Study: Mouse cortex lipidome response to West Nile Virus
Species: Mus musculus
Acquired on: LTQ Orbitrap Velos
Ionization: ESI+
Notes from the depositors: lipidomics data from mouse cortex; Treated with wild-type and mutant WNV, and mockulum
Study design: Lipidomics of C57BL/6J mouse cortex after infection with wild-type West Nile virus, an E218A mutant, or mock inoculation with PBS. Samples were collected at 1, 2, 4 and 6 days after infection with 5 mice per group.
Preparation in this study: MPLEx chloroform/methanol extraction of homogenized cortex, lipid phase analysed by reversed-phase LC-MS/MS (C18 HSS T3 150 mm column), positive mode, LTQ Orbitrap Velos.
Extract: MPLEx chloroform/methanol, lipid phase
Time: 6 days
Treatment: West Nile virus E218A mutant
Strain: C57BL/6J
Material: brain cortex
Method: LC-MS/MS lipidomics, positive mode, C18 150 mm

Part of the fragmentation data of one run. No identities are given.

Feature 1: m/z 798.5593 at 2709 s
184.0367;67 204.1699;2 213.7556;2 282.1241;3 378.4360;7 473.2384;2 478.5377;37 485.4073;10 517.3717;3 530.2731;4 532.3953;13 594.3481;2 635.5300;1 639.7803;2 654.5034;6 710.6254;2 739.5536;18 741.5984;6 780.5317;100

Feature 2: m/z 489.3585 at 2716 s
179.0149;1 191.1068;2 206.0416;4 208.0771;6 220.0058;1 294.2444;2 350.3079;35 388.3335;6 406.3826;20 407.3024;4 436.3775;1 461.3047;1 470.4750;1 471.3828;47 472.3734;100 473.3804;24

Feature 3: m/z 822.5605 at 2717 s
184.0312;80 252.1916;4 313.3196;2 357.3230;3 394.4702;1 429.6525;2 464.4870;4 478.4187;100 482.4442;3 496.5864;13 497.4998;10 510.1343;1 524.2091;5 526.5126;5 528.0932;2 554.2319;3 565.6133;3 582.3816;5 595.0368;4 649.6960;4 650.8248;3 663.5367;4 668.4895;5 681.5929;5 722.4281;6 723.3984;6 744.8188;4 766.6617;2 779.6595;13 786.4758;6 804.5642;34 805.7357;6

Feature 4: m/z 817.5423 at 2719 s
219.1389;80 309.6647;2 383.2402;15 399.3812;2 440.9234;2 461.4230;2 505.4692;9 520.1588;8 526.3489;13 538.9392;4 552.5155;8 571.6547;6 576.3213;10 631.6401;8 632.4484;10 641.4661;8 650.4959;7 688.5050;21 695.6548;6 719.6731;19 743.8323;32 744.5118;100 781.9280;9 785.4739;8 799.6952;5

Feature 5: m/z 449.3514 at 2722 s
99.1001;15 137.0956;2 141.0263;79 142.0350;51 149.0496;7 150.0340;5 151.1105;2 168.0626;1 171.9579;2 219.0334;1 287.9985;1 289.1501;58 290.1154;83 291.1035;100 293.1520;3 307.2052;3 308.3135;18 309.1627;20 317.2210;2 332.2247;1 336.9272;2 347.4165;4 361.2176;4 377.3111;3 386.3070;7 389.4727;3 403.4116;6 413.4688;7 417.3225;1 421.2935;2 431.3840;28 432.4023;3 433.0069;3

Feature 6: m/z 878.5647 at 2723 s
183.9951;100 438.5160;6 475.4406;5 494.3597;3 550.3547;5 568.7400;7 611.5339;8 637.6583;3 685.2430;4 709.5822;7 746.7883;3 780.4108;13 791.6656;5 819.2288;9 832.5405;11 874.8103;2

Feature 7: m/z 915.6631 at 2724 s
253.0832;4 261.2346;2 469.3422;100 512.4411;4 575.2728;3 603.3838;3 611.4314;2 645.5131;2 651.7742;1 667.4213;1 673.7804;3 731.6902;6 771.8898;1 800.5612;2 810.4667;4 812.7980;2 817.8126;5 839.4852;2 855.7955;3 857.2999;3 870.6302;2 879.7224;1 881.6598;4 889.9318;3 897.4996;5 898.7545;2

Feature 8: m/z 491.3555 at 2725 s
153.1239;5 170.0274;3 208.1176;5 210.1947;7 235.0399;3 261.2272;4 345.3087;4 351.3631;3 390.2124;13 403.2146;2 408.3813;10 419.3544;7 427.7440;7 437.5039;15 473.5262;49 474.3525;100

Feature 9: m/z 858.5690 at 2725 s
95.0847;7 104.1294;5 120.9654;19 135.9972;6 154.8523;6 184.0727;88 188.8790;5 207.9972;100 209.9997;9 224.9385;5 224.9501;5 265.7346;6 325.0477;8 341.7863;6 450.0442;6 498.8884;6 651.5175;15 673.5068;46 715.7096;6 770.8672;6 775.2680;13 841.3123;10

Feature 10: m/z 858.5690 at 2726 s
207.8541;3 283.7128;4 429.3627;5 472.3480;3 512.3813;7 517.4377;9 541.4814;3 550.5121;4 574.4385;5 636.4785;6 651.5055;6 672.5067;28 673.5754;100 699.5778;13 716.7574;9 721.5765;12 723.7026;20 760.4503;3 771.5551;37 777.6991;10 795.8374;8 840.8226;28 842.4205;11

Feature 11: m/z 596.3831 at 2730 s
383.1397;10 439.2023;100 495.2644;63 551.3276;13

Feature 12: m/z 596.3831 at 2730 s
287.9714;3 294.1174;2 342.2065;9 378.1780;3 451.2829;9 487.3524;4 488.3419;7 551.3121;100 552.8126;7 568.2756;5 579.5535;5

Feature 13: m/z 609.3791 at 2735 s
122.9903;11 236.2099;22 241.0061;8 280.2615;12 327.3628;8 351.0733;17 357.0667;16 367.2067;56 399.4261;37 445.1465;13 551.8057;20 553.3386;96 579.6927;16 591.5068;100 599.8782;10

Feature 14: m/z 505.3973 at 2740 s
108.0433;4 140.0863;5 169.0827;4 180.8369;2 182.8926;4 192.9822;1 223.2657;2 226.1826;7 227.1089;5 235.0125;6 243.0494;6 343.0751;11 344.1864;7 357.3126;7 375.0656;5 391.4608;6 400.3513;5 413.3637;3 433.3124;5 435.2439;10 442.0117;5 445.2409;18 459.3677;14 460.4673;39 475.2342;4 487.3779;100 488.4372;6 489.1201;2

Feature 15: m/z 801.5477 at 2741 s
184.0155;53 185.0696;22 223.7600;19 227.2224;67 239.7731;14 322.0275;100 461.2343;24 499.3439;72 519.0164;51 532.0643;37 629.6165;68 660.7139;89 693.5819;60 742.6895;96 745.2501;73 765.6300;93 769.6978;37 783.4229;53

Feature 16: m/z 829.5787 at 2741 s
118.9843;4 178.9709;58 184.0728;73 185.0768;7 210.2354;4 219.1736;100 228.8360;4 356.1575;4 381.9697;4 445.2054;4 586.4196;5 612.8348;4 651.5355;20 673.5147;30 742.4520;6

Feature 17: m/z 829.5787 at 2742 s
494.8107;6 568.3794;11 652.0524;13 673.6793;100 689.6558;9 718.1833;2 731.5741;13 786.6478;21 787.5258;23 797.6813;8 811.5275;41 816.6410;18

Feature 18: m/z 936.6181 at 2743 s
335.1991;6 337.2079;8 397.1693;8 421.4879;5 459.3550;7 579.3413;7 596.3195;24 623.5209;12 626.6623;9 636.5870;8 640.6052;8 657.5120;7 683.8668;6 698.5610;7 731.5979;6 768.4443;9 783.9913;6 795.6644;7 800.4803;7 806.9490;6 816.8540;6 817.5853;7 849.5526;25 855.8879;12 873.7429;6 876.4908;16 877.6014;18 878.6393;75 893.5525;7 902.6589;10 904.6731;7 906.6127;8 917.7277;6 918.6930;100 919.5433;7 920.2202;11

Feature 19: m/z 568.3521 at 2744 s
301.1065;21 326.2949;9 334.3056;11 384.3031;27 396.3765;10 424.4884;9 428.2336;52 439.3670;29 498.4472;4 504.4323;22 526.3447;22 549.4452;27 550.5778;100 551.5468;24 558.1243;6

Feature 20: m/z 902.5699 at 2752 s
227.1801;13 228.2045;3 389.3072;1 439.2975;2 469.8029;1 489.5130;1 551.3648;2 557.5493;2 566.5425;3 602.4466;2 655.5093;1 661.4366;1 678.5164;3 683.3160;2 684.2291;1 695.6366;2 717.7423;3 718.5435;4 719.4952;26 720.4282;3 740.7319;2 773.6903;1 804.6318;3 815.6278;5 817.5433;1 825.8877;1 842.6155;19 843.6270;100 844.2311;2 848.7140;2 857.4645;4 884.6637;10

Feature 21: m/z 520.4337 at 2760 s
207.0916;16 210.0709;25 233.0718;7 241.0864;10 249.1880;14 282.0453;9 300.2046;24 361.3907;12 363.2627;22 370.1899;25 414.2841;6 415.1687;10 454.5037;5 457.4792;9 462.3552;29 463.2823;8 502.4335;100 503.3090;49 503.9890;28 518.0781;5

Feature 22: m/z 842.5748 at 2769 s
198.8556;6 218.0322;6 294.6846;3 371.4240;5 417.4259;4 423.1913;3 454.5245;5 458.3238;4 470.0904;3 484.5237;3 487.3084;5 513.3637;3 533.3913;10 558.4473;6 576.3755;6 626.7019;5 645.6459;6 647.6434;6 653.4973;8 657.6321;6 659.6598;3 680.8914;7 701.5815;4 708.8040;4 712.6877;3 716.4906;7 718.7119;8 723.3706;4 730.7931;3 744.6361;10 762.9576;3 765.5051;3 783.5193;100 784.5479;14 807.8060;6 824.5924;18

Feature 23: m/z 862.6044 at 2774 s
207.9456;2 365.2006;4 465.1115;2 491.3720;7 564.4128;5 588.8694;3 603.6039;4 606.2747;11 630.8208;3 655.5536;7 659.0829;3 675.7366;5 676.6217;13 677.5984;100 679.3961;17 691.5568;2 706.6925;3 720.5170;3 721.6954;10 722.7797;4 739.7002;9 749.5410;3 764.5173;43 770.6204;3 771.5791;14 775.5121;45 777.6895;22 802.8654;16 803.6074;23 804.6945;5 806.4994;5 817.8098;3 819.5834;16 844.5898;17 845.5938;5 853.6240;11

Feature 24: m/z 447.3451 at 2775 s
85.1038;8 99.1303;9 141.0724;48 149.0233;5 289.0812;100 307.1547;17

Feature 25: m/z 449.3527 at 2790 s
85.1193;14 100.1395;9 141.0620;49 142.1426;49 143.0914;14 148.9909;6 149.9923;6 151.0587;4 153.0095;1 179.1839;2 185.1922;2 207.0120;2 221.1870;1 279.3470;2 289.1170;63 290.1182;100 291.2094;98 299.1939;2 307.3003;2 308.2847;11 309.1938;17 320.0523;2 335.3954;2 344.9405;2 363.2025;2 371.2107;1 388.7719;1 393.1959;4 404.2953;3 406.4688;2 412.3755;2 413.4558;3 421.4054;1 431.3304;31 432.2531;7 433.1498;3

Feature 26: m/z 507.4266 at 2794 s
153.1933;8 155.0629;4 170.1832;6 187.0978;5 194.1081;6 222.8560;4 224.9652;7 235.0515;4 253.2169;16 281.1991;3 307.9153;4 316.9576;3 319.3513;13 339.2630;5 353.2795;6 379.4507;2 409.3865;3 413.3714;6 417.4743;15 419.4000;3 422.1556;2 426.0446;3 435.3903;27 444.3938;5 447.3689;14 449.2889;5 450.5497;4 451.2310;7 461.4043;27 462.3730;100 464.5653;3 471.4697;7 475.4016;27 477.3968;7 489.3757;61 490.7051;16

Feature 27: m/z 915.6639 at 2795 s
282.8893;2 286.8939;5 338.3184;2 469.3765;100 470.4799;3 531.2747;3 565.1701;2 572.3057;2 590.3077;3 609.6067;2 610.5094;3 612.3679;4 629.5892;2 631.1993;2 633.1362;3 634.3419;4 653.5720;2 655.5421;3 659.4478;3 730.5477;10 745.0138;2 759.5896;6 772.6222;4 774.8456;2 828.4910;4 829.3756;3 852.5833;3 856.4088;5 857.6180;3 869.7725;3 872.9221;2 880.5892;4 881.6547;4 887.4468;2 897.6051;14 898.5323;5

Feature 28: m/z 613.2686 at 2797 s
227.0376;7 243.2159;13 300.9629;17 327.2697;71 330.3237;18 343.2237;11 354.7930;18 358.2184;32 420.3703;5 515.3857;19 527.0897;5 596.1805;100

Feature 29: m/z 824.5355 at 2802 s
183.9597;28 189.9793;6 217.9561;100 360.3204;7 398.0911;4 437.2169;9 443.1272;6 449.7954;4 464.3939;13 484.5148;10 496.1874;9 503.4204;11 504.4412;20 507.8187;5 515.1387;3 558.3188;33 568.3795;7 584.3348;29 607.5095;71 628.2236;6 639.7883;17 647.5811;31 656.8837;7 666.4764;19 679.7010;17 683.5754;5 701.8917;9 726.7037;9 765.6136;67 767.4365;24 768.5828;6 780.4995;10 788.6472;20 797.5576;17 806.5453;58 808.5861;7

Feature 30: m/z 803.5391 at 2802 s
167.9852;4 184.0251;75 185.0590;26 238.8417;4 292.1839;9 362.1537;9 384.6639;5 385.3723;25 386.3437;30 397.4251;17 411.2789;8 413.7583;4 418.2599;25 443.2070;4 475.4189;6 499.9753;10 543.4961;10 595.2064;6 621.1112;17 662.4552;26 672.4469;11 679.4547;8 681.4224;12 705.5883;13 715.5332;20 723.8107;3 742.5220;5 744.8652;23 745.5687;3 747.8444;12 755.1521;2 760.5038;85 763.4910;3 785.0414;12 785.6644;100 786.6938;29

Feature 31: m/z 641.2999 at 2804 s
163.1509;37 171.9281;28 197.9583;22 202.8831;13 240.9201;22 249.2121;11 269.2545;46 277.3136;47 283.2608;15 297.2733;13 311.2733;24 313.2902;15 335.1797;19 338.7329;19 339.3845;12 341.3027;61 358.3407;23 367.0957;33 412.2413;48 447.5205;37 451.3914;42 469.3516;28 471.3008;27 501.2983;26 507.5016;38 508.3734;35 517.3824;22 536.6641;97 560.9421;50 578.5309;41 583.5995;28 585.4777;64 605.7053;33 622.6719;12 623.5569;100 624.3887;39

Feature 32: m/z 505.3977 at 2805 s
153.1169;9 166.0885;7 168.0197;6 191.2191;11 200.2082;8 206.1763;5 235.0490;29 249.0716;8 255.8121;9 282.1703;7 295.2230;15 296.2693;6 297.2298;8 312.1939;5 333.3627;9 365.3533;13 373.1688;7 390.2167;8 393.2065;17 403.3397;21 407.1438;24 411.4143;13 417.1090;12 423.4800;15 431.3108;11 435.4650;7 443.1365;11 445.3799;8 459.3640;10 460.3689;100 469.6795;22 473.4087;66 477.5008;12 478.1563;6 487.4144;72 488.3399;72

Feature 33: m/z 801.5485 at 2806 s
168.1608;9 184.1167;13 219.1237;54 309.0049;11 355.3273;17 395.1677;15 403.2214;10 477.2759;19 499.2787;14 500.4897;32 510.2889;14 533.2795;24 544.1893;10 550.6227;12 563.1765;11 595.4014;18 597.6941;20 618.4670;31 645.5646;10 660.7830;37 664.6451;9 696.3656;11 703.6676;43 716.4890;18 741.9441;38 742.5853;100 745.3682;19 749.1211;17 752.9078;23 756.6614;15 758.6436;56 766.9226;19 769.2706;16 783.3879;97 784.6100;58 793.4537;21

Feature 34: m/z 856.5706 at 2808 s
183.9808;100 184.9392;24 186.0533;7 207.9924;7 527.3528;1 570.0494;3 649.4882;10 671.5249;63 689.5194;2 758.6852;7 769.5219;32 838.5092;2

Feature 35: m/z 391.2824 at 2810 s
113.1181;43 123.0595;9 136.1041;9 148.9506;74 151.1223;7 166.8156;27 182.9937;7 192.1153;8 195.0303;12 197.2426;5 242.2014;10 251.2289;10 261.0496;23 261.7885;4 279.1533;84 293.3543;10 294.2914;100 305.2714;5 319.3267;9 329.3696;6 345.3668;15 355.1634;7 359.3560;7 363.3240;5 371.2943;7 373.3480;31

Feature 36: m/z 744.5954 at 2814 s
90.1259;6 103.9453;7 146.9810;18 147.1606;6 184.0728;44 191.1630;6 240.8573;7 276.7681;6 360.1786;8 377.1126;7 453.0025;6 526.2195;7 560.4930;16 561.5029;100 562.5007;7 603.5308;11 685.4938;31

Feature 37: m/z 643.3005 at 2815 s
173.2201;39 320.1293;17 339.2775;75 350.1946;28 365.2450;16 371.1739;31 437.3854;36 453.3006;15 472.4848;50 495.4764;92 570.3855;34 579.8175;22 610.3956;32 624.7365;45 625.6349;100 634.5031;12

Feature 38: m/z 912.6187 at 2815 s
107.0878;33 184.0739;100 245.7676;37 447.1734;51 582.5471;34 599.8785;34 644.6194;37 692.4182;39 694.4837;50 702.9998;33

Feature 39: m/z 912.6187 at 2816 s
286.9989;3 341.1736;1 350.4345;2 385.3552;2 386.2454;3 527.7068;1 529.6483;2 577.5779;13 586.3120;1 593.5006;2 616.4874;1 649.5219;1 652.7378;7 656.4626;5 725.6575;4 726.5514;5 727.7279;30 729.4709;13 748.4457;3 757.1870;4 768.5243;2 771.4897;5 772.6216;4 801.6039;1 814.5404;2 825.7043;4 827.6249;8 853.5967;25 854.8923;6 856.1005;4 868.7714;2 869.8623;2 884.1359;2 894.4697;18 895.5939;2 912.6219;100

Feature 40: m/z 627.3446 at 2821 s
143.1442;2 157.0821;2 159.2033;2 169.1615;3 185.2368;2 201.0820;3 203.1908;2 204.1582;2 205.1183;4 213.1567;2 229.2442;2 238.2010;2 241.2327;3 248.2857;3 265.3057;4 268.2517;2 269.3342;5 271.2683;4 285.2676;2 287.2569;2 288.2088;3 296.2209;2 308.1454;2 313.3799;2 326.2668;3 339.2279;47 340.3038;89 341.3116;100 342.3351;45 343.4018;18 344.3910;5 393.3777;4 563.6077;3 564.5573;7 609.6537;6 610.4424;4
